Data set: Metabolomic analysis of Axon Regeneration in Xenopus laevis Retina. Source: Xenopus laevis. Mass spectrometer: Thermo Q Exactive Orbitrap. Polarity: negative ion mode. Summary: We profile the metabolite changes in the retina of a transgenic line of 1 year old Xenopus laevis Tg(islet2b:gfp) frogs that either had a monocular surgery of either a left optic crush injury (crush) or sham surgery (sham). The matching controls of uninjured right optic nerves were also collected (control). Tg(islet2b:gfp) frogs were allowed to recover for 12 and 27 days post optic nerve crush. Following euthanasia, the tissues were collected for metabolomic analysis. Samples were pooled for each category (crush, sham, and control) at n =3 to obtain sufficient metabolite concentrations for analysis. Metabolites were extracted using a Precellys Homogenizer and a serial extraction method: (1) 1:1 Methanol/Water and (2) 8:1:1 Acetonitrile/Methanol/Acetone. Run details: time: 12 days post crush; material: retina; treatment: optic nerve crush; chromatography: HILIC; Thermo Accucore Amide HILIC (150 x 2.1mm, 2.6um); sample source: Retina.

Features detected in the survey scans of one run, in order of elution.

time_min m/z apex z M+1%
1.46 128.8771 1.0e4 - -
1.46 267.8132 9.2e3 - -
1.46 216.8298 9.1e3 - -
1.46 484.2640 8.9e3 - -
1.46 452.9234 6.6e3 - -
1.46 318.7243 6.3e3 - -
1.46 486.0682 6.0e3 - -
1.46 498.7844 6.0e3 - -
1.46 309.0666 5.8e3 - -
1.46 230.9859 5.6e3 - -
1.48 173.0844 1.4e5 - -
1.48 156.0558 5.8e4 - -
1.48 121.9120 3.6e4 - -
1.48 172.0801 1.8e4 - -
1.48 512.2953 5.9e3 - -
1.48 216.8768 5.5e3 - -
1.48 302.1511 5.2e3 - -
1.51 789.3628 8.3e3 - -
1.53 91.0022 1.2e5 - -
1.55 91.0041 6.3e4 - -
1.55 90.9941 1.8e4 - -
1.55 134.8683 1.6e4 - -
1.55 218.0989 7.4e3 - -
1.56 138.8591 2.4e5 - -
1.56 189.8575 1.7e5 - -
1.56 345.1836 1.4e5 - -
1.56 386.0746 1.2e5 - -
1.56 260.1406 7.7e4 - -
1.56 381.1603 7.7e4 1 25
1.56 135.9700 7.0e4 - -
1.56 172.8671 6.9e4 - -
1.56 180.9725 5.9e4 - -
1.56 224.8034 4.7e4 - -
1.56 392.1925 4.4e4 - -
1.56 328.1280 3.7e4 - -
1.56 172.0639 3.2e4 - -
1.56 128.9585 3.1e4 - -
1.56 326.8302 2.9e4 - -
1.56 129.9748 2.8e4 - -
1.56 300.0967 2.8e4 - -
1.56 163.8386 2.4e4 - -
1.56 214.8796 2.3e4 - -
1.56 90.9933 2.2e4 - -
1.56 172.1088 2.1e4 - -
1.56 433.2361 2.1e4 - -
1.56 148.9056 1.8e4 - -
1.56 156.8728 1.8e4 - -
1.56 145.9408 1.7e4 - -
1.56 91.0110 1.6e4 - -
1.56 212.8342 1.6e4 - -
1.56 316.9480 1.5e4 - -
1.56 91.0118 1.4e4 - -
1.56 306.9669 1.3e4 - -
1.56 132.8508 1.2e4 - -
1.56 423.2074 1.1e4 - -
1.56 161.8644 1.1e4 - -
1.56 335.8622 1.1e4 - -
1.56 159.8444 9.5e3 - -
1.56 132.8823 9.2e3 - -
1.56 132.8821 8.5e3 - -
1.56 172.0577 8.1e3 - -
1.56 126.9040 7.4e3 - -
1.56 170.0713 7.4e3 - -
1.56 87.7089 7.2e3 - -
1.56 172.1163 7.2e3 - -
1.56 134.8806 6.2e3 - -
1.56 172.0692 5.7e3 - -
1.58 312.7314 6.7e4 - -
1.58 182.8961 6.2e4 - -
1.58 314.7291 4.8e4 - -
1.58 336.8592 3.4e4 - -
1.58 172.1472 1.8e4 - -
1.58 231.8291 1.3e4 - -
1.58 253.7726 8.5e3 - -
1.58 296.9976 7.5e3 - -
1.58 172.0717 6.6e3 - -
1.62 159.8686 2.7e5 - -
1.62 180.8990 2.0e5 - -
1.62 125.8992 1.9e5 - -
1.62 146.9377 1.6e5 - -
1.62 172.0910 1.4e5 1 21
1.62 125.8981 1.2e5 - -
1.62 172.0838 1.1e5 - -
1.62 186.0014 9.7e4 - -
1.62 189.9310 9.3e4 - -
1.62 144.9908 8.1e4 - -
1.62 176.8167 5.8e4 - -
1.62 136.9088 4.7e4 - -
1.62 188.9326 4.1e4 - -
1.62 191.8545 3.1e4 - -
1.62 172.0939 3.1e4 - -
1.62 126.8800 2.9e4 - -
1.62 346.1870 2.8e4 - -
1.62 226.8014 2.7e4 - -
1.62 138.0187 2.4e4 - -
1.62 128.8771 2.3e4 - -
1.62 179.9022 2.2e4 - -
1.62 172.0655 2.0e4 - -
1.62 185.8651 1.9e4 - -
1.62 135.0748 1.9e4 - -
1.62 231.9315 1.8e4 - -
1.62 172.0767 1.8e4 - -
1.62 225.8970 1.8e4 - -
1.62 191.9285 1.7e4 - -
1.62 316.8013 1.6e4 - -
1.62 230.7661 1.3e4 - -
1.62 387.2309 1.3e4 - -
1.62 288.0879 1.3e4 - -
1.62 145.0497 1.1e4 - -
1.62 308.9644 1.1e4 - -
1.62 144.0558 1.1e4 - -
1.62 141.8671 1.1e4 - -
1.62 269.9867 1.0e4 - -
1.62 115.0026 1.0e4 - -
1.62 181.8993 9.8e3 - -
1.62 386.8415 9.7e3 - -
1.62 218.1296 9.5e3 - -
1.62 265.7503 9.4e3 - -
1.62 308.7695 9.0e3 - -
1.62 200.9130 8.5e3 - -
1.62 359.1991 8.3e3 - -
1.62 198.1032 7.5e3 - -
1.62 163.9072 7.1e3 - -
1.62 168.8748 7.0e3 - -
1.62 330.0921 6.8e3 - -
1.62 91.8758 6.6e3 - -
1.62 789.3463 6.6e3 - -
1.62 373.2148 6.5e3 - -
1.62 392.1865 6.3e3 - -
1.62 183.9197 5.9e3 - -
1.62 215.1317 5.8e3 - -
1.62 248.9732 5.2e3 - -
1.63 174.0940 1.2e5 - -
1.65 391.1892 2.2e5 - -
1.65 178.8797 1.8e5 1 3
1.65 172.0830 1.7e5 - -
1.65 172.0913 1.1e5 - -
1.65 232.1090 8.5e4 - -
1.65 246.1247 7.5e4 1 15
1.65 135.9699 6.8e4 - -
1.65 158.8459 6.5e4 - -
1.65 172.0926 5.0e4 - -
1.65 193.8150 4.9e4 - -
1.65 166.8324 3.7e4 - -
1.65 255.8222 2.3e4 - -
1.65 218.0874 2.1e4 - -
1.65 261.1439 1.3e4 - -
1.65 89.0232 1.3e4 - -
1.65 258.0466 1.1e4 - -
1.65 164.1015 1.1e4 - -
1.65 203.7986 1.1e4 - -
1.65 87.7057 9.9e3 - -
1.65 329.1316 8.4e3 - -
1.67 158.9902 2.7e5 - -
1.67 218.8167 1.7e4 - -
1.67 220.8139 1.3e4 - -
1.67 87.7067 9.0e3 - -
1.70 80.9736 2.8e5 - -
1.72 201.8015 8.5e4 - -
1.74 157.8702 2.8e5 1 2
1.74 138.8591 2.8e5 - -
1.74 187.8603 2.3e5 - -
1.74 164.8353 2.3e5 - -
1.74 173.0843 2.1e5 1 12
1.74 391.1890 2.0e5 1 23
1.74 139.0009 2.0e5 - -
1.74 180.8989 1.7e5 - -
1.74 189.8574 1.3e5 - -
1.74 146.9376 1.2e5 - -
1.74 305.9633 1.1e5 - -
1.74 170.8700 1.0e5 - -
1.74 164.0039 9.9e4 - -
1.74 307.9606 9.8e4 - -
1.74 381.1601 8.9e4 1 21
1.74 260.1405 8.8e4 1 16
1.74 232.1089 7.9e4 - -
1.74 172.8670 7.1e4 - -
1.74 135.9699 6.5e4 - -
1.74 246.1247 6.5e4 - -
1.74 180.9723 6.3e4 - -
1.74 182.8960 5.5e4 - -
1.74 178.8147 5.5e4 - -
1.74 105.9592 5.1e4 - -
1.74 158.8458 4.7e4 - -
1.74 107.9926 4.5e4 - -
1.74 328.1279 4.2e4 - -
1.74 224.8033 4.1e4 - -
1.74 176.8166 3.9e4 - -
1.74 309.9583 3.7e4 - -
1.74 248.9604 3.6e4 - -
1.74 326.8301 3.5e4 - -
1.74 98.9056 3.5e4 - -
1.74 219.0903 3.4e4 - -
1.74 144.8926 3.4e4 - -
1.74 129.9747 2.9e4 - -
1.74 231.0707 2.8e4 - -
1.74 166.8323 2.8e4 - -
1.74 433.2358 2.4e4 - -
1.74 126.8799 2.4e4 - -
1.74 190.0034 2.2e4 - -
